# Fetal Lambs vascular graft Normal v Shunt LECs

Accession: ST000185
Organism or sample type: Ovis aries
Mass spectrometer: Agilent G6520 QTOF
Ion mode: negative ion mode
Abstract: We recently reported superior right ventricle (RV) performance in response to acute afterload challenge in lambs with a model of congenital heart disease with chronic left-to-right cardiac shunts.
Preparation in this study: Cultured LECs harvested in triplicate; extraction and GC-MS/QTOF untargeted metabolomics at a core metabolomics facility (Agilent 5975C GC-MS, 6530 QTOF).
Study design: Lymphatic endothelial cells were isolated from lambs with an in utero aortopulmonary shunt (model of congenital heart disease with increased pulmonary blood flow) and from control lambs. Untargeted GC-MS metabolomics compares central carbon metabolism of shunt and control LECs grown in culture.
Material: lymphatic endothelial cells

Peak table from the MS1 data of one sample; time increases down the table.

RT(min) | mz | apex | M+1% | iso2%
13.46 | 400.794 | 9.8e2 | - | -
13.48 | 194.902 | 1.4e3 | - | -
13.53 | 227.201 | 1.2e3 | - | -
13.53 | 707.009 | 1.1e3 | - | -
13.53 | 256.900 | 9.0e2 | - | -
13.55 | 171.136 | 1.5e3 | - | -
13.55 | 412.821 | 1.0e3 | - | -
13.55 | 174.958 | 1.0e3 | - | -
13.55 | 766.014 | 9.5e2 | - | -
13.56 | 422.844 | 1.3e3 | - | -
13.56 | 252.899 | 9.3e2 | - | -
13.58 | 722.036 | 1.0e3 | - | -
13.60 | 724.071 | 1.2e3 | 38 | -
13.61 | 254.901 | 1.3e3 | - | -
13.61 | 398.806 | 1.1e3 | - | -
13.61 | 1015.984 | 8.4e2 | 34 | -
13.61 | 394.847 | 8.1e2 | - | -
13.61 | 300.991 | 8.0e2 | - | -
13.63 | 201.028 | 1.1e3 | - | -
13.63 | 584.018 | 9.2e2 | 34 | -
13.65 | 408.010 | 1.2e3 | - | -
13.75 | 194.907 | 1.5e3 | - | -
13.78 | 997.013 | 8.3e2 | - | -
13.80 | 194.985 | 1.1e3 | - | -
13.80 | 235.181 | 8.0e2 | - | -
13.81 | 256.236 | 1.3e3 | - | -
13.81 | 176.991 | 9.8e2 | - | -
13.83 | 188.938 | 1.1e3 | - | -
13.85 | 280.235 | 8.9e2 | - | -
13.86 | 138.942 | 8.0e2 | - | -
13.88 | 422.839 | 1.1e3 | - | -
13.93 | 265.146 | 1.2e3 | - | -
13.93 | 165.009 | 8.3e2 | - | -
13.93 | 978.977 | 8.1e2 | - | -
13.95 | 410.835 | 1.1e3 | - | -
13.95 | 284.268 | 9.3e2 | - | -
13.95 | 156.945 | 8.7e2 | - | -
13.96 | 156.947 | 8.3e2 | - | -
13.98 | 171.138 | 1.6e3 | - | -
13.98 | 170.832 | 1.3e3 | - | -
